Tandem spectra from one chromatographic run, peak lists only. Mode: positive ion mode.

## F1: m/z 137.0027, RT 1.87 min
Masse 55.0253 Int. 0.059
Masse 97.0723 Int. 0.065
Masse 97.9703 Int. 0.054
Masse 97.9934 Int. 0.369
Masse 107.0006 Int. 0.390
Masse 107.9936 Int. 0.074
Masse 108.9929 Int. 0.068
Masse 111.9824 Int. 0.068
Masse 114.9783 Int. 0.065
Masse 115.9835 Int. 0.059
Masse 116.0057 Int. 1.000
Masse 116.9296 Int. 0.054
Masse 117.0061 Int. 0.065
Masse 117.9272 Int. 0.060
Masse 118.0029 Int. 0.088
Masse 119.0191 Int. 0.056
Masse 120.9748 Int. 0.062
Masse 123.9906 Int. 0.068
Masse 125.0109 Int. 0.151
Masse 128.0071 Int. 0.074
Masse 134.9432 Int. 0.069

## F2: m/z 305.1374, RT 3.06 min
Masse 88.9072 Int. 0.092
Masse 123.0367 Int. 0.099
Masse 135.1176 Int. 0.099
Masse 162.1021 Int. 0.094
Masse 165.1317 Int. 0.135
Masse 169.0621 Int. 0.106
Masse 178.8695 Int. 0.106
Masse 179.0826 Int. 0.115
Masse 183.9548 Int. 0.101
Masse 193.0816 Int. 0.142
Masse 193.1203 Int. 0.200
Masse 194.0841 Int. 0.106
Masse 194.9446 Int. 0.099
Masse 215.1539 Int. 0.103
Masse 225.1079 Int. 0.092
Masse 229.1724 Int. 0.092
Masse 231.1351 Int. 0.110
Masse 232.0225 Int. 0.099
Masse 233.1144 Int. 0.189
Masse 233.1496 Int. 0.108
Masse 235.1344 Int. 0.092
Masse 239.0756 Int. 0.119
Masse 239.2295 Int. 0.115
Masse 243.1420 Int. 0.106
Masse 244.9866 Int. 0.101
Masse 249.2354 Int. 0.124
Masse 254.9234 Int. 0.110
Masse 256.9516 Int. 0.103
Masse 264.0962 Int. 0.108
Masse 264.9022 Int. 0.101
Masse 265.0807 Int. 0.106
Masse 275.1287 Int. 0.112
Masse 288.1647 Int. 0.121
Masse 289.1386 Int. 0.099
Masse 303.1197 Int. 0.377
Masse 305.1363 Int. 1.000

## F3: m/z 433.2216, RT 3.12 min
Masse 123.0854 Int. 0.090
Masse 136.9749 Int. 0.098
Masse 149.1004 Int. 0.099
Masse 153.0512 Int. 0.086
Masse 169.0190 Int. 0.096
Masse 170.0893 Int. 0.086
Masse 198.1200 Int. 0.086
Masse 203.1125 Int. 0.092
Masse 207.1002 Int. 0.180
Masse 209.0410 Int. 0.090
Masse 216.7745 Int. 0.109
Masse 228.1733 Int. 0.096
Masse 250.9415 Int. 0.105
Masse 265.1020 Int. 0.126
Masse 285.1456 Int. 0.090
Masse 289.0034 Int. 0.092
Masse 292.9077 Int. 0.092
Masse 300.0392 Int. 0.090
Masse 300.1280 Int. 0.099
Masse 307.0611 Int. 0.094
Masse 313.2019 Int. 0.105
Masse 333.3651 Int. 0.101
Masse 336.9176 Int. 0.090
Masse 344.1051 Int. 0.090
Masse 352.9558 Int. 0.088
Masse 356.1661 Int. 0.092
Masse 359.1827 Int. 0.090
Masse 363.0330 Int. 0.122
Masse 367.1974 Int. 0.088
Masse 378.9375 Int. 0.141
Masse 379.1313 Int. 0.090
Masse 387.1838 Int. 0.170
Masse 425.6898 Int. 0.105
Masse 431.2045 Int. 0.583
Masse 431.3012 Int. 0.090
Masse 433.2162 Int. 1.000

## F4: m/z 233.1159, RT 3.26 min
Masse 83.8849 Int. 0.032
Masse 107.0030 Int. 0.033
Masse 107.0977 Int. 0.033
Masse 110.9757 Int. 0.049
Masse 124.1209 Int. 0.028
Masse 127.0472 Int. 0.030
Masse 128.0723 Int. 0.028
Masse 146.0418 Int. 0.034
Masse 149.0614 Int. 0.037
Masse 157.9228 Int. 0.031
Masse 159.1106 Int. 0.028
Masse 161.0572 Int. 0.035
Masse 163.0760 Int. 0.030
Masse 169.0189 Int. 0.031
Masse 170.1152 Int. 0.029
Masse 174.1155 Int. 0.029
Masse 176.0089 Int. 0.039
Masse 178.0932 Int. 0.030
Masse 179.0746 Int. 0.030
Masse 181.0055 Int. 0.039
Masse 181.0590 Int. 0.046
Masse 185.9905 Int. 0.028
Masse 188.1495 Int. 0.031
Masse 197.0707 Int. 0.030
Masse 198.9528 Int. 0.029
Masse 209.0582 Int. 0.030
Masse 209.0869 Int. 0.028
Masse 210.1070 Int. 0.039
Masse 216.1419 Int. 0.033
Masse 218.2009 Int. 0.030
Masse 231.0928 Int. 0.029
Masse 233.1141 Int. 1.000

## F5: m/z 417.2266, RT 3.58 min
Masse 127.1439 Int. 0.063
Masse 159.0820 Int. 0.068
Masse 165.0194 Int. 0.068
Masse 189.0159 Int. 0.073
Masse 193.0985 Int. 0.066
Masse 208.0180 Int. 0.076
Masse 208.0783 Int. 0.067
Masse 256.8819 Int. 0.068
Masse 264.1289 Int. 0.063
Masse 280.0235 Int. 0.078
Masse 291.8087 Int. 0.074
Masse 291.9379 Int. 0.074
Masse 302.1877 Int. 0.073
Masse 307.0196 Int. 0.068
Masse 307.0853 Int. 0.066
Masse 319.2099 Int. 0.068
Masse 321.6595 Int. 0.081
Masse 329.9220 Int. 0.073
Masse 338.1685 Int. 0.071
Masse 338.9303 Int. 0.087
Masse 340.1883 Int. 0.066
Masse 352.1676 Int. 0.063
Masse 356.3746 Int. 0.078
Masse 357.8828 Int. 0.067
Masse 362.1768 Int. 0.066
Masse 372.1747 Int. 0.066
Masse 373.3677 Int. 0.071
Masse 375.2237 Int. 0.064
Masse 379.4456 Int. 0.083
Masse 380.3184 Int. 0.090
Masse 387.2549 Int. 0.067
Masse 399.2159 Int. 0.124
Masse 402.0819 Int. 0.071
Masse 414.2037 Int. 0.064
Masse 415.2078 Int. 1.000
Masse 417.2264 Int. 0.528

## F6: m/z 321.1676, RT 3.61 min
Masse 129.0722 Int. 0.060
Masse 159.0556 Int. 0.059
Masse 162.9707 Int. 0.114
Masse 163.0717 Int. 0.054
Masse 179.9682 Int. 0.056
Masse 180.9915 Int. 0.092
Masse 186.0205 Int. 0.062
Masse 197.0151 Int. 0.053
Masse 198.9979 Int. 0.063
Masse 212.8918 Int. 0.053
Masse 219.0988 Int. 0.053
Masse 219.1341 Int. 0.097
Masse 232.9302 Int. 0.058
Masse 240.9846 Int. 0.190
Masse 242.1168 Int. 0.101
Masse 244.9059 Int. 0.054
Masse 244.9682 Int. 0.064
Masse 245.0775 Int. 0.095
Masse 246.0721 Int. 0.055
Masse 246.1261 Int. 0.069
Masse 250.0596 Int. 0.059
Masse 252.9477 Int. 0.065
Masse 254.0505 Int. 0.051
Masse 258.0634 Int. 0.062
Masse 261.1195 Int. 0.051
Masse 265.1099 Int. 0.054
Masse 266.9213 Int. 0.069
Masse 266.9993 Int. 0.051
Masse 268.1127 Int. 0.059
Masse 277.1764 Int. 0.058
Masse 283.1830 Int. 0.058
Masse 290.9457 Int. 0.054
Masse 295.0783 Int. 0.065
Masse 296.9480 Int. 0.070
Masse 319.2240 Int. 0.137
Masse 321.1688 Int. 1.000

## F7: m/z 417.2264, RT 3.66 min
Masse 131.0812 Int. 0.088
Masse 151.0708 Int. 0.077
Masse 169.2133 Int. 0.082
Masse 174.1447 Int. 0.086
Masse 180.2220 Int. 0.082
Masse 180.9870 Int. 0.095
Masse 186.9176 Int. 0.075
Masse 196.8755 Int. 0.082
Masse 205.0841 Int. 0.082
Masse 208.9492 Int. 0.086
Masse 218.1484 Int. 0.084
Masse 224.1240 Int. 0.086
Masse 233.1143 Int. 0.090
Masse 241.1671 Int. 0.084
Masse 246.0443 Int. 0.118
Masse 262.9271 Int. 0.113
Masse 268.0314 Int. 0.084
Masse 279.9004 Int. 0.100
Masse 281.1171 Int. 0.079
Masse 285.1796 Int. 0.077
Masse 301.1335 Int. 0.086
Masse 314.0695 Int. 0.099
Masse 321.3919 Int. 0.081
Masse 331.1452 Int. 0.079
Masse 332.4032 Int. 0.108
Masse 336.2499 Int. 0.082
Masse 338.8608 Int. 0.088
Masse 342.1847 Int. 0.084
Masse 369.1639 Int. 0.081
Masse 371.1837 Int. 0.136
Masse 386.0888 Int. 0.088
Masse 392.0089 Int. 0.081
Masse 399.2097 Int. 0.095
Masse 414.2698 Int. 0.082
Masse 415.2061 Int. 0.810
Masse 417.2208 Int. 1.000

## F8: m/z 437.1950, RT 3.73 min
Masse 133.1011 Int. 0.064
Masse 141.0934 Int. 0.078
Masse 161.0900 Int. 0.078
Masse 169.1845 Int. 0.096
Masse 177.0852 Int. 0.066
Masse 186.0149 Int. 0.080
Masse 190.1255 Int. 0.067
Masse 193.1010 Int. 0.089
Masse 199.1072 Int. 0.066
Masse 201.1203 Int. 0.072
Masse 228.9435 Int. 0.072
Masse 231.0564 Int. 0.069
Masse 239.8671 Int. 0.066
Masse 244.9055 Int. 0.080
Masse 261.1044 Int. 0.078
Masse 264.0962 Int. 0.067
Masse 283.0119 Int. 0.091
Masse 300.9222 Int. 0.073
Masse 305.0171 Int. 0.066
Masse 305.1765 Int. 0.069
Masse 327.2193 Int. 0.072
Masse 335.1356 Int. 0.072
Masse 335.8989 Int. 0.078
Masse 349.8997 Int. 0.096
Masse 356.9303 Int. 0.070
Masse 361.1580 Int. 0.067
Masse 370.8638 Int. 0.066
Masse 379.2007 Int. 0.066
Masse 382.9501 Int. 0.092
Masse 389.1934 Int. 0.070
Masse 406.4272 Int. 0.067
Masse 417.2233 Int. 0.111
Masse 419.2299 Int. 0.101
Masse 421.2334 Int. 0.086
Masse 435.2392 Int. 0.161
Masse 437.1936 Int. 1.000

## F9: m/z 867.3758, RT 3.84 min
Masse 142.9818 Int. 0.058
Masse 305.7514 Int. 0.066
Masse 339.8653 Int. 0.057
Masse 374.1988 Int. 0.058
Masse 401.2243 Int. 0.067
Masse 416.3870 Int. 0.066
Masse 437.1826 Int. 0.121
Masse 439.1868 Int. 0.055
Masse 453.1682 Int. 1.000
Masse 454.1691 Int. 0.256
Masse 455.1664 Int. 0.127
Masse 456.1714 Int. 0.042
Masse 500.7294 Int. 0.067
Masse 526.7573 Int. 0.082
Masse 545.0159 Int. 0.064
Masse 596.4072 Int. 0.078
Masse 618.7332 Int. 0.052
Masse 650.9967 Int. 0.064
Masse 654.8110 Int. 0.064
Masse 715.0959 Int. 0.057
Masse 733.1557 Int. 0.058
Masse 735.3723 Int. 0.054
Masse 779.6904 Int. 0.076

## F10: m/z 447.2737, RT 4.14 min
Masse 134.8378 Int. 0.036
Masse 146.1211 Int. 0.027
Masse 158.9650 Int. 0.031
Masse 175.0332 Int. 0.028
Masse 196.9170 Int. 0.027
Masse 207.1287 Int. 0.028
Masse 214.0721 Int. 0.041
Masse 219.0926 Int. 0.029
Masse 232.0103 Int. 0.027
Masse 233.2945 Int. 0.036
Masse 234.9756 Int. 0.030
Masse 235.1310 Int. 1.000
Masse 236.1343 Int. 0.146
Masse 237.1400 Int. 0.049
Masse 238.1655 Int. 0.030
Masse 239.1709 Int. 0.032
Masse 253.1401 Int. 0.144
Masse 254.1426 Int. 0.036
Masse 276.1563 Int. 0.027
Masse 306.1304 Int. 0.027
Masse 318.8948 Int. 0.038
Masse 320.3609 Int. 0.031
Masse 329.2096 Int. 0.030
Masse 330.8620 Int. 0.029
Masse 334.8600 Int. 0.029
Masse 337.0050 Int. 0.036
Masse 342.0514 Int. 0.043
Masse 350.8758 Int. 0.030
Masse 356.6934 Int. 0.031
Masse 363.4196 Int. 0.028
Masse 377.3967 Int. 0.032
Masse 386.8666 Int. 0.035
Masse 414.1393 Int. 0.028
Masse 438.1105 Int. 0.031
Masse 445.1961 Int. 0.029
Masse 447.2786 Int. 0.031

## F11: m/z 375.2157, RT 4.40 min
Masse 101.0595 Int. 0.080
Masse 107.8736 Int. 0.123
Masse 119.0798 Int. 0.078
Masse 120.0919 Int. 0.099
Masse 135.0853 Int. 0.096
Masse 145.1029 Int. 0.078
Masse 159.0755 Int. 0.083
Masse 159.1157 Int. 0.074
Masse 175.0754 Int. 0.081
Masse 191.1093 Int. 0.087
Masse 197.9855 Int. 0.074
Masse 203.1181 Int. 0.085
Masse 217.1204 Int. 0.074
Masse 220.9349 Int. 0.090
Masse 231.0928 Int. 0.074
Masse 242.0732 Int. 0.098
Masse 258.9464 Int. 0.072
Masse 284.9171 Int. 0.076
Masse 288.1615 Int. 0.080
Masse 298.8956 Int. 0.072
Masse 298.9507 Int. 0.080
Masse 299.9219 Int. 0.098
Masse 312.9589 Int. 0.090
Masse 314.9150 Int. 0.096
Masse 316.2066 Int. 0.087
Masse 328.9318 Int. 0.098
Masse 331.1876 Int. 0.072
Masse 336.0742 Int. 0.092
Masse 336.8701 Int. 0.074
Masse 337.8937 Int. 0.081
Masse 354.8691 Int. 0.081
Masse 356.9079 Int. 0.072
Masse 357.2013 Int. 0.183
Masse 372.9712 Int. 0.078
Masse 373.1895 Int. 0.197
Masse 375.2125 Int. 1.000

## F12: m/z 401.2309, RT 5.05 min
Masse 125.0539 Int. 0.068
Masse 174.0339 Int. 0.071
Masse 215.0604 Int. 0.078
Masse 217.1212 Int. 0.077
Masse 219.0960 Int. 0.071
Masse 234.8962 Int. 0.072
Masse 240.0859 Int. 0.112
Masse 264.9052 Int. 0.071
Masse 265.0769 Int. 0.068
Masse 269.1104 Int. 0.069
Masse 274.1522 Int. 0.068
Masse 287.1991 Int. 0.072
Masse 298.9641 Int. 0.080
Masse 304.2006 Int. 0.068
Masse 306.0397 Int. 0.083
Masse 313.1854 Int. 0.095
Masse 315.3291 Int. 0.068
Masse 321.2412 Int. 0.077
Masse 327.0247 Int. 0.072
Masse 329.1418 Int. 0.117
Masse 332.8452 Int. 0.077
Masse 333.9427 Int. 0.084
Masse 338.8269 Int. 0.077
Masse 342.3973 Int. 0.069
Masse 349.4083 Int. 0.072
Masse 354.0705 Int. 0.094
Masse 355.1864 Int. 0.115
Masse 357.8820 Int. 0.074
Masse 367.9104 Int. 0.084
Masse 371.1319 Int. 0.078
Masse 380.8961 Int. 0.069
Masse 381.2069 Int. 0.071
Masse 384.2090 Int. 0.118
Masse 399.2101 Int. 0.267
Masse 399.3078 Int. 0.091
Masse 401.2280 Int. 1.000

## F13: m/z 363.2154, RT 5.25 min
Masse 78.0282 Int. 0.039
Masse 88.9637 Int. 0.037
Masse 99.0767 Int. 0.046
Masse 157.0464 Int. 0.041
Masse 158.9628 Int. 0.039
Masse 178.0244 Int. 0.037
Masse 188.1031 Int. 0.043
Masse 226.9595 Int. 0.039
Masse 232.9364 Int. 0.039
Masse 243.1618 Int. 0.049
Masse 246.9380 Int. 0.043
Masse 255.0033 Int. 0.039
Masse 257.1851 Int. 0.040
Masse 259.1294 Int. 0.039
Masse 270.9066 Int. 0.044
Masse 280.8769 Int. 0.039
Masse 285.1359 Int. 0.050
Masse 287.8444 Int. 0.039
Masse 298.1877 Int. 0.039
Masse 300.8848 Int. 0.048
Masse 309.7319 Int. 0.070
Masse 313.0756 Int. 0.047
Masse 318.2987 Int. 0.058
Masse 320.1514 Int. 0.039
Masse 320.8712 Int. 0.039
Masse 320.9283 Int. 0.041
Masse 322.8244 Int. 0.061
Masse 323.0282 Int. 0.050
Masse 336.2937 Int. 0.055
Masse 343.2188 Int. 0.045
Masse 347.2547 Int. 0.039
Masse 351.4136 Int. 0.038
Masse 360.2269 Int. 0.061
Masse 361.1462 Int. 0.052
Masse 361.2386 Int. 0.150
Masse 363.2119 Int. 1.000

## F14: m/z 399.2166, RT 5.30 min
Masse 107.9637 Int. 0.055
Masse 135.0553 Int. 0.057
Masse 152.1268 Int. 0.065
Masse 165.0832 Int. 0.064
Masse 217.9542 Int. 0.063
Masse 227.1061 Int. 0.053
Masse 249.1445 Int. 0.058
Masse 265.1163 Int. 0.057
Masse 267.0252 Int. 0.064
Masse 267.1304 Int. 0.081
Masse 268.1283 Int. 0.073
Masse 269.9244 Int. 0.084
Masse 277.1361 Int. 0.055
Masse 277.2028 Int. 0.058
Masse 281.9083 Int. 0.068
Masse 283.0189 Int. 0.055
Masse 296.2384 Int. 0.077
Masse 303.2437 Int. 0.072
Masse 304.1594 Int. 0.076
Masse 306.9531 Int. 0.074
Masse 311.1624 Int. 0.053
Masse 315.1989 Int. 0.059
Masse 329.1915 Int. 0.053
Masse 332.3920 Int. 0.060
Masse 334.8604 Int. 0.055
Masse 338.9154 Int. 0.055
Masse 341.1701 Int. 0.074
Masse 342.3832 Int. 0.055
Masse 346.2388 Int. 0.073
Masse 352.1300 Int. 0.062
Masse 356.2090 Int. 0.070
Masse 384.2603 Int. 0.053
Masse 397.2078 Int. 0.053
Masse 397.2382 Int. 0.076
Masse 397.3571 Int. 0.057
Masse 399.2143 Int. 1.000

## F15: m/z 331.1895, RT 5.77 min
Masse 100.9795 Int. 0.042
Masse 121.0337 Int. 0.042
Masse 135.0809 Int. 0.042
Masse 149.0541 Int. 0.043
Masse 163.0715 Int. 0.046
Masse 163.1096 Int. 0.046
Masse 164.0794 Int. 0.047
Masse 167.0696 Int. 0.057
Masse 168.0757 Int. 0.051
Masse 181.1286 Int. 0.043
Masse 190.0969 Int. 0.053
Masse 193.0798 Int. 0.056
Masse 193.9704 Int. 0.053
Masse 197.0232 Int. 0.043
Masse 197.0930 Int. 0.048
Masse 203.1048 Int. 0.160
Masse 204.1108 Int. 0.090
Masse 207.0972 Int. 0.044
Masse 227.1381 Int. 0.063
Masse 242.1196 Int. 0.044
Masse 242.1939 Int. 0.049
Masse 244.1446 Int. 0.078
Masse 253.1025 Int. 0.048
Masse 257.1476 Int. 0.051
Masse 281.9347 Int. 0.043
Masse 283.1190 Int. 0.080
Masse 285.1447 Int. 1.000
Masse 286.1476 Int. 0.149
Masse 286.2017 Int. 0.044
Masse 306.0817 Int. 0.044
Masse 311.0427 Int. 0.050
Masse 311.9174 Int. 0.066
Masse 313.1745 Int. 0.043
Masse 329.1713 Int. 0.173
Masse 329.2287 Int. 0.054
Masse 331.1908 Int. 0.286

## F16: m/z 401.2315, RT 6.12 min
Masse 167.0840 Int. 0.032
Masse 171.1424 Int. 0.032
Masse 175.0493 Int. 0.040
Masse 179.0616 Int. 0.037
Masse 181.0539 Int. 0.033
Masse 182.8554 Int. 0.043
Masse 220.0397 Int. 0.035
Masse 235.1378 Int. 0.045
Masse 247.1256 Int. 0.034
Masse 265.7747 Int. 0.042
Masse 269.1484 Int. 0.048
Masse 270.1470 Int. 0.037
Masse 271.1621 Int. 0.035
Masse 272.2874 Int. 0.042
Masse 274.1396 Int. 0.033
Masse 284.2611 Int. 0.031
Masse 286.1483 Int. 0.031
Masse 301.1387 Int. 0.198
Masse 302.1531 Int. 0.068
Masse 308.0318 Int. 0.033
Masse 316.9826 Int. 0.033
Masse 319.8736 Int. 0.034
Masse 333.9071 Int. 0.041
Masse 335.1339 Int. 0.050
Masse 347.2954 Int. 0.041
Masse 354.3972 Int. 0.037
Masse 363.0978 Int. 0.036
Masse 369.2334 Int. 0.036
Masse 379.9847 Int. 0.034
Masse 381.1473 Int. 0.046
Masse 383.2702 Int. 0.039
Masse 396.7994 Int. 0.035
Masse 398.9035 Int. 0.041
Masse 399.2218 Int. 0.054
Masse 399.3219 Int. 0.032
Masse 401.2314 Int. 1.000

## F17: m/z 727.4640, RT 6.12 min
Masse 165.0910 Int. 0.060
Masse 202.9510 Int. 0.072
Masse 229.0914 Int. 0.055
Masse 232.1230 Int. 0.069
Masse 263.1234 Int. 0.063
Masse 299.9085 Int. 0.054
Masse 305.1358 Int. 0.057
Masse 314.0553 Int. 0.057
Masse 330.9170 Int. 0.066
Masse 335.1303 Int. 0.094
Masse 344.3159 Int. 0.065
Masse 361.1877 Int. 0.088
Masse 368.8663 Int. 0.081
Masse 401.2327 Int. 0.057
Masse 415.2709 Int. 0.078
Masse 417.5087 Int. 0.068
Masse 418.2370 Int. 0.061
Masse 419.1764 Int. 0.071
Masse 419.2512 Int. 0.054
Masse 427.1945 Int. 0.061
Masse 437.2994 Int. 0.077
Masse 447.2700 Int. 0.069
Masse 462.8470 Int. 0.057
Masse 486.8862 Int. 0.078
Masse 598.7816 Int. 0.069
Masse 603.2170 Int. 0.084
Masse 608.7682 Int. 0.071
Masse 625.8531 Int. 0.071
Masse 632.2628 Int. 0.058
Masse 632.4030 Int. 0.061
Masse 640.8145 Int. 0.060
Masse 641.3386 Int. 0.055
Masse 660.0931 Int. 0.071
Masse 686.7013 Int. 0.065
Masse 711.4337 Int. 0.058
Masse 727.4610 Int. 1.000

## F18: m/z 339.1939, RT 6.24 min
Masse 85.9152 Int. 0.066
Masse 132.9794 Int. 0.071
Masse 150.0231 Int. 0.084
Masse 167.1021 Int. 0.070
Masse 193.1152 Int. 0.068
Masse 197.0161 Int. 0.066
Masse 202.0193 Int. 0.071
Masse 211.0027 Int. 0.066
Masse 232.0533 Int. 0.077
Masse 235.1356 Int. 0.088
Masse 236.9022 Int. 0.076
Masse 252.8751 Int. 0.076
Masse 253.9111 Int. 0.068
Masse 259.2769 Int. 0.115
Masse 264.1096 Int. 0.087
Masse 266.2130 Int. 0.076
Masse 267.7253 Int. 0.079
Masse 272.0610 Int. 0.068
Masse 272.8889 Int. 0.076
Masse 275.0632 Int. 0.066
Masse 277.1766 Int. 0.074
Masse 279.2448 Int. 0.070
Masse 290.8882 Int. 0.082
Masse 292.9024 Int. 0.122
Masse 293.2079 Int. 0.071
Masse 294.8222 Int. 0.071
Masse 299.1783 Int. 0.076
Masse 301.1405 Int. 0.858
Masse 308.9163 Int. 0.090
Masse 309.9772 Int. 0.076
Masse 313.1930 Int. 0.079
Masse 313.2235 Int. 0.076
Masse 320.2512 Int. 0.101
Masse 337.1022 Int. 0.136
Masse 337.2031 Int. 0.076
Masse 339.1930 Int. 1.000

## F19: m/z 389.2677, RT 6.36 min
Masse 121.0995 Int. 0.034
Masse 125.0631 Int. 0.035
Masse 130.8830 Int. 0.037
Masse 135.0554 Int. 0.036
Masse 146.1070 Int. 0.040
Masse 147.0395 Int. 0.031
Masse 149.0228 Int. 0.033
Masse 155.0821 Int. 0.033
Masse 163.1481 Int. 0.034
Masse 166.0899 Int. 0.035
Masse 167.0712 Int. 0.039
Masse 169.0114 Int. 0.031
Masse 183.1112 Int. 0.036
Masse 205.1745 Int. 0.035
Masse 243.1369 Int. 0.041
Masse 247.1663 Int. 0.041
Masse 250.9386 Int. 0.049
Masse 277.2163 Int. 0.041
Masse 279.1882 Int. 0.030
Masse 296.1085 Int. 0.039
Masse 297.1780 Int. 0.035
Masse 304.1770 Int. 0.042
Masse 305.1710 Int. 0.033
Masse 306.1798 Int. 0.039
Masse 306.3748 Int. 0.049
Masse 309.3082 Int. 0.054
Masse 311.0223 Int. 0.035
Masse 329.1237 Int. 0.037
Masse 330.3959 Int. 0.042
Masse 331.1811 Int. 0.036
Masse 335.1303 Int. 0.035
Masse 366.9309 Int. 0.039
Masse 371.2731 Int. 0.040
Masse 386.1474 Int. 0.042
Masse 387.2456 Int. 0.087
Masse 389.2627 Int. 1.000

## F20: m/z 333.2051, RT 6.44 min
Masse 62.0013 Int. 0.029
Masse 64.9538 Int. 0.032
Masse 110.0344 Int. 0.086
Masse 121.0276 Int. 0.052
Masse 123.0414 Int. 0.032
Masse 135.0759 Int. 0.047
Masse 136.0770 Int. 0.029
Masse 142.0282 Int. 0.072
Masse 145.0983 Int. 0.029
Masse 149.0637 Int. 0.033
Masse 150.0714 Int. 0.032
Masse 163.0727 Int. 0.088
Masse 164.0801 Int. 0.058
Masse 167.0656 Int. 0.047
Masse 187.1512 Int. 0.030
Masse 201.9481 Int. 0.035
Masse 203.1026 Int. 0.034
Masse 204.1111 Int. 1.000
Masse 205.1147 Int. 0.110
Masse 206.1188 Int. 0.052
Masse 217.1210 Int. 0.055
Masse 221.1178 Int. 0.038
Masse 229.1603 Int. 0.041
Masse 233.1121 Int. 0.045
Masse 236.1000 Int. 0.065
Masse 237.0976 Int. 0.038
Masse 245.1143 Int. 0.542
Masse 245.1640 Int. 0.032
Masse 246.1615 Int. 0.031
Masse 272.1489 Int. 0.031
Masse 309.0624 Int. 0.029
Masse 315.1947 Int. 0.054
Masse 321.2234 Int. 0.030
Masse 331.1776 Int. 0.065
Masse 331.2113 Int. 0.057
Masse 333.2017 Int. 0.357

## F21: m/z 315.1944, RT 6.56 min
Masse 144.0640 Int. 0.029
Masse 149.0199 Int. 0.030
Masse 153.0928 Int. 0.032
Masse 174.8988 Int. 0.041
Masse 184.1301 Int. 0.034
Masse 186.9166 Int. 0.028
Masse 189.1112 Int. 0.032
Masse 194.9138 Int. 0.025
Masse 195.1111 Int. 0.031
Masse 207.8854 Int. 0.034
Masse 214.0166 Int. 0.029
Masse 220.0273 Int. 0.032
Masse 221.1358 Int. 0.029
Masse 225.0360 Int. 0.033
Masse 230.8989 Int. 0.040
Masse 235.1219 Int. 0.029
Masse 235.1494 Int. 0.029
Masse 247.1499 Int. 0.032
Masse 249.9174 Int. 0.032
Masse 262.0202 Int. 0.029
Masse 267.1418 Int. 0.026
Masse 269.1103 Int. 0.037
Masse 270.9189 Int. 0.032
Masse 271.1581 Int. 0.027
Masse 275.9113 Int. 0.027
Masse 276.8941 Int. 0.037
Masse 277.0432 Int. 0.057
Masse 277.1525 Int. 0.034
Masse 278.0744 Int. 0.038
Masse 291.0706 Int. 0.029
Masse 295.2144 Int. 0.032
Masse 296.1590 Int. 0.029
Masse 305.1940 Int. 0.030
Masse 313.1486 Int. 0.032
Masse 313.1842 Int. 0.044
Masse 315.1921 Int. 1.000

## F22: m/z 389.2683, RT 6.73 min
Masse 109.0988 Int. 0.054
Masse 117.8361 Int. 0.054
Masse 149.0260 Int. 0.095
Masse 149.0661 Int. 0.053
Masse 197.0316 Int. 0.062
Masse 219.0452 Int. 0.065
Masse 221.1860 Int. 0.062
Masse 233.1544 Int. 0.059
Masse 233.1787 Int. 0.057
Masse 256.9896 Int. 0.055
Masse 267.9328 Int. 0.057
Masse 274.8972 Int. 0.053
Masse 289.2093 Int. 0.062
Masse 289.8460 Int. 0.058
Masse 312.3178 Int. 0.062
Masse 314.9403 Int. 0.050
Masse 318.3971 Int. 0.063
Masse 325.9420 Int. 0.052
Masse 327.8780 Int. 0.058
Masse 329.9174 Int. 0.075
Masse 332.3549 Int. 0.071
Masse 333.0737 Int. 0.083
Masse 333.8843 Int. 0.052
Masse 339.9817 Int. 0.070
Masse 346.9272 Int. 0.076
Masse 349.1551 Int. 0.055
Masse 355.1234 Int. 0.058
Masse 356.0880 Int. 0.053
Masse 361.2294 Int. 0.055
Masse 367.1508 Int. 0.055
Masse 371.1815 Int. 0.062
Masse 383.0236 Int. 0.059
Masse 385.0323 Int. 0.058
Masse 386.2858 Int. 0.061
Masse 387.2472 Int. 0.195
Masse 389.2669 Int. 1.000

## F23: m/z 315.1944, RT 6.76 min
Masse 54.0449 Int. 0.074
Masse 132.0834 Int. 0.082
Masse 145.0718 Int. 0.126
Masse 155.1489 Int. 0.070
Masse 163.0768 Int. 0.070
Masse 163.1276 Int. 0.091
Masse 164.1078 Int. 0.070
Masse 169.1925 Int. 0.069
Masse 185.8957 Int. 0.070
Masse 201.0952 Int. 0.083
Masse 202.0163 Int. 0.078
Masse 205.1201 Int. 0.087
Masse 206.1019 Int. 0.076
Masse 213.0544 Int. 0.070
Masse 222.9276 Int. 0.082
Masse 232.9271 Int. 0.065
Masse 235.0553 Int. 0.085
Masse 235.1291 Int. 0.083
Masse 235.9013 Int. 0.069
Masse 235.9747 Int. 0.096
Masse 250.9069 Int. 0.083
Masse 262.1013 Int. 0.083
Masse 273.8858 Int. 0.067
Masse 277.2227 Int. 0.067
Masse 278.9021 Int. 0.067
Masse 282.9151 Int. 0.070
Masse 290.1721 Int. 0.080
Masse 295.0919 Int. 0.080
Masse 308.1679 Int. 0.102
Masse 309.0385 Int. 0.067
Masse 313.1763 Int. 0.223
Masse 313.2086 Int. 0.132
Masse 315.1909 Int. 1.000

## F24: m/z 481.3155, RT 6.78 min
Masse 110.0363 Int. 0.030
Masse 123.0412 Int. 0.052
Masse 124.9895 Int. 0.031
Masse 140.0717 Int. 0.035
Masse 165.1317 Int. 0.030
Masse 179.1013 Int. 0.054
Masse 193.0540 Int. 0.030
Masse 209.1532 Int. 0.042
Masse 221.1463 Int. 0.032
Masse 257.1337 Int. 0.033
Masse 265.1735 Int. 0.042
Masse 270.3169 Int. 0.033
Masse 307.1343 Int. 0.032
Masse 307.1866 Int. 0.332
Masse 308.1905 Int. 0.129
Masse 309.2002 Int. 0.182
Masse 309.2833 Int. 0.031
Masse 310.2076 Int. 0.045
Masse 334.2341 Int. 0.028
Masse 345.9610 Int. 0.029
Masse 349.2190 Int. 0.035
Masse 349.2550 Int. 0.029
Masse 351.1446 Int. 0.052
Masse 355.0041 Int. 0.029
Masse 368.0331 Int. 0.029
Masse 370.8831 Int. 0.029
Masse 381.1763 Int. 0.031
Masse 381.9850 Int. 0.033
Masse 383.8974 Int. 0.031
Masse 384.1782 Int. 0.030
Masse 408.8586 Int. 0.037
Masse 412.8485 Int. 0.030
Masse 414.8771 Int. 0.033
Masse 437.1699 Int. 0.039
Masse 447.0461 Int. 0.029
Masse 481.3123 Int. 1.000

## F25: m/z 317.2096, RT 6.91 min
Masse 102.0907 Int. 0.071
Masse 109.1030 Int. 0.076
Masse 121.1083 Int. 0.063
Masse 131.0788 Int. 0.073
Masse 133.1033 Int. 0.111
Masse 145.0859 Int. 0.068
Masse 148.1250 Int. 0.101
Masse 149.0883 Int. 0.073
Masse 159.1283 Int. 0.076
Masse 161.1306 Int. 0.062
Masse 161.9376 Int. 0.062
Masse 177.0907 Int. 0.079
Masse 185.0987 Int. 0.079
Masse 192.0957 Int. 0.073
Masse 204.1436 Int. 0.063
Masse 215.1921 Int. 0.070
Masse 227.1434 Int. 0.065
Masse 229.2510 Int. 0.082
Masse 237.1655 Int. 0.062
Masse 239.9291 Int. 0.065
Masse 239.9877 Int. 0.078
Masse 243.2143 Int. 0.068
Masse 244.9463 Int. 0.085
Masse 255.1712 Int. 0.062
Masse 258.9114 Int. 0.071
Masse 269.1892 Int. 0.071
Masse 274.1526 Int. 0.082
Masse 277.2187 Int. 0.089
Masse 282.0848 Int. 0.098
Masse 283.9237 Int. 0.062
Masse 301.2202 Int. 0.068
Masse 303.1190 Int. 0.085
Masse 315.1468 Int. 0.065
Masse 315.1881 Int. 0.290
Masse 315.2251 Int. 0.274
Masse 317.2092 Int. 1.000

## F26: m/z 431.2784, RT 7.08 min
Masse 158.9615 Int. 0.060
Masse 181.0861 Int. 0.037
Masse 195.0978 Int. 0.040
Masse 209.1132 Int. 0.035
Masse 250.9859 Int. 0.044
Masse 260.7306 Int. 0.038
Masse 269.0751 Int. 0.039
Masse 271.1916 Int. 0.044
Masse 275.0995 Int. 0.036
Masse 297.1883 Int. 0.036
Masse 300.1671 Int. 0.041
Masse 300.8882 Int. 0.038
Masse 312.2907 Int. 0.046
Masse 321.2427 Int. 0.095
Masse 322.2166 Int. 0.039
Masse 323.0532 Int. 0.037
Masse 324.8730 Int. 0.053
Masse 329.1979 Int. 0.046
Masse 331.2357 Int. 0.058
Masse 349.1785 Int. 0.036
Masse 350.2281 Int. 0.042
Masse 356.9234 Int. 0.039
Masse 358.6741 Int. 0.054
Masse 359.2289 Int. 0.037
Masse 363.1509 Int. 0.049
Masse 363.2420 Int. 0.042
Masse 385.1976 Int. 0.038
Masse 386.3703 Int. 0.039
Masse 386.6599 Int. 0.040
Masse 390.8275 Int. 0.041
Masse 391.2210 Int. 0.036
Masse 401.9703 Int. 0.049
Masse 402.2457 Int. 0.038
Masse 428.2237 Int. 0.037
Masse 429.2658 Int. 0.220
Masse 431.2776 Int. 1.000

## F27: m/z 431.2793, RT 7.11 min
Masse 161.1382 Int. 0.024
Masse 193.0818 Int. 0.026
Masse 205.0916 Int. 0.023
Masse 226.9487 Int. 0.039
Masse 247.1379 Int. 0.030
Masse 275.1191 Int. 0.028
Masse 284.1618 Int. 0.025
Masse 301.1919 Int. 0.030
Masse 311.2913 Int. 0.024
Masse 315.1813 Int. 0.024
Masse 317.2053 Int. 0.023
Masse 321.1812 Int. 0.023
Masse 333.1825 Int. 0.030
Masse 341.2094 Int. 0.024
Masse 344.0240 Int. 0.027
Masse 344.1459 Int. 0.027
Masse 344.8367 Int. 0.031
Masse 345.2484 Int. 0.024
Masse 346.7798 Int. 0.027
Masse 353.2776 Int. 0.027
Masse 364.1299 Int. 0.030
Masse 365.4109 Int. 0.024
Masse 367.6935 Int. 0.030
Masse 369.2217 Int. 0.025
Masse 370.1417 Int. 0.023
Masse 388.1130 Int. 0.028
Masse 405.1527 Int. 0.023
Masse 406.8451 Int. 0.024
Masse 409.0198 Int. 0.029
Masse 412.2343 Int. 0.023
Masse 413.1972 Int. 0.023
Masse 413.2694 Int. 0.029
Masse 415.3802 Int. 0.031
Masse 429.2605 Int. 0.141
Masse 429.3217 Int. 0.056
Masse 431.2775 Int. 1.000

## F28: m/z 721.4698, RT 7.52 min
Masse 134.1064 Int. 0.076
Masse 178.0987 Int. 0.098
Masse 179.0669 Int. 0.215
Masse 181.0861 Int. 0.115
Masse 219.0950 Int. 0.149
Masse 220.1106 Int. 0.091
Masse 229.1608 Int. 0.087
Masse 231.1385 Int. 0.097
Masse 233.1209 Int. 0.142
Masse 235.1195 Int. 0.087
Masse 235.1622 Int. 0.078
Masse 247.1372 Int. 0.166
Masse 251.1625 Int. 0.084
Masse 252.1445 Int. 0.087
Masse 253.1621 Int. 0.093
Masse 259.1296 Int. 0.113
Masse 259.1678 Int. 0.078
Masse 261.1293 Int. 0.080
Masse 266.0672 Int. 0.086
Masse 273.1026 Int. 0.086
Masse 276.1436 Int. 0.091
Masse 298.1919 Int. 0.095
Masse 316.1716 Int. 0.087
Masse 341.1729 Int. 0.098
Masse 359.1831 Int. 0.162
Masse 361.2318 Int. 0.228
Masse 362.2395 Int. 0.087
Masse 364.2555 Int. 0.084
Masse 367.2259 Int. 0.177
Masse 385.2351 Int. 1.000
Masse 385.4242 Int. 0.089
Masse 386.2386 Int. 0.222
Masse 388.2583 Int. 0.078
Masse 425.2715 Int. 0.080
Masse 515.1055 Int. 0.078
Masse 656.8041 Int. 0.104

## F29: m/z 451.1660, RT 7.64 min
Masse 171.1164 Int. 0.071
Masse 188.9202 Int. 0.056
Masse 211.1010 Int. 0.059
Masse 220.0545 Int. 0.084
Masse 231.9077 Int. 0.065
Masse 234.1744 Int. 0.071
Masse 248.2188 Int. 0.065
Masse 251.1404 Int. 0.071
Masse 263.0917 Int. 0.059
Masse 277.9060 Int. 0.054
Masse 280.2834 Int. 0.060
Masse 281.1471 Int. 0.074
Masse 294.1868 Int. 0.075
Masse 309.2172 Int. 0.060
Masse 349.3645 Int. 0.054
Masse 351.2383 Int. 0.059
Masse 355.9840 Int. 0.056
Masse 360.8750 Int. 0.063
Masse 369.2398 Int. 1.000
Masse 370.2415 Int. 0.293
Masse 371.2558 Int. 0.038
Masse 375.8795 Int. 0.053
Masse 376.0840 Int. 0.095
Masse 382.9703 Int. 0.053
Masse 388.8997 Int. 0.060
Masse 404.4081 Int. 0.060
Masse 407.2188 Int. 0.066
Masse 408.2132 Int. 0.054
Masse 408.8390 Int. 0.053
Masse 412.1901 Int. 0.063
Masse 436.2055 Int. 0.063
Masse 448.2722 Int. 0.074
Masse 449.1627 Int. 0.158
Masse 449.2461 Int. 0.054

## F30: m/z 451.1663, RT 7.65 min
Masse 130.0759 Int. 0.063
Masse 147.0757 Int. 0.060
Masse 165.0169 Int. 0.048
Masse 165.1319 Int. 0.063
Masse 182.0032 Int. 0.074
Masse 189.0871 Int. 0.062
Masse 235.1287 Int. 0.058
Masse 240.0310 Int. 0.067
Masse 244.9745 Int. 0.078
Masse 247.1694 Int. 0.067
Masse 311.2031 Int. 0.048
Masse 321.2171 Int. 0.064
Masse 325.1996 Int. 0.066
Masse 336.1805 Int. 0.048
Masse 369.2401 Int. 1.000
Masse 370.0485 Int. 0.067
Masse 370.2448 Int. 0.320
Masse 371.2384 Int. 0.058
Masse 372.2441 Int. 0.122
Masse 379.1666 Int. 0.052
Masse 381.1573 Int. 0.064
Masse 391.2092 Int. 0.067
Masse 395.1518 Int. 0.060
Masse 400.3358 Int. 0.056
Masse 407.2027 Int. 0.051
Masse 433.2756 Int. 0.052
Masse 444.9535 Int. 0.050
Masse 449.1644 Int. 0.156
Masse 451.1626 Int. 0.334

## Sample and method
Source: Cyanobacteria
Instrument: maXis
Preparation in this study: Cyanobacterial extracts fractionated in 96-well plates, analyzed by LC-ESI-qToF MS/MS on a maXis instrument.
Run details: method: LC-ESI-qToF MS/MS, maXis
Study: Cyanobacteria
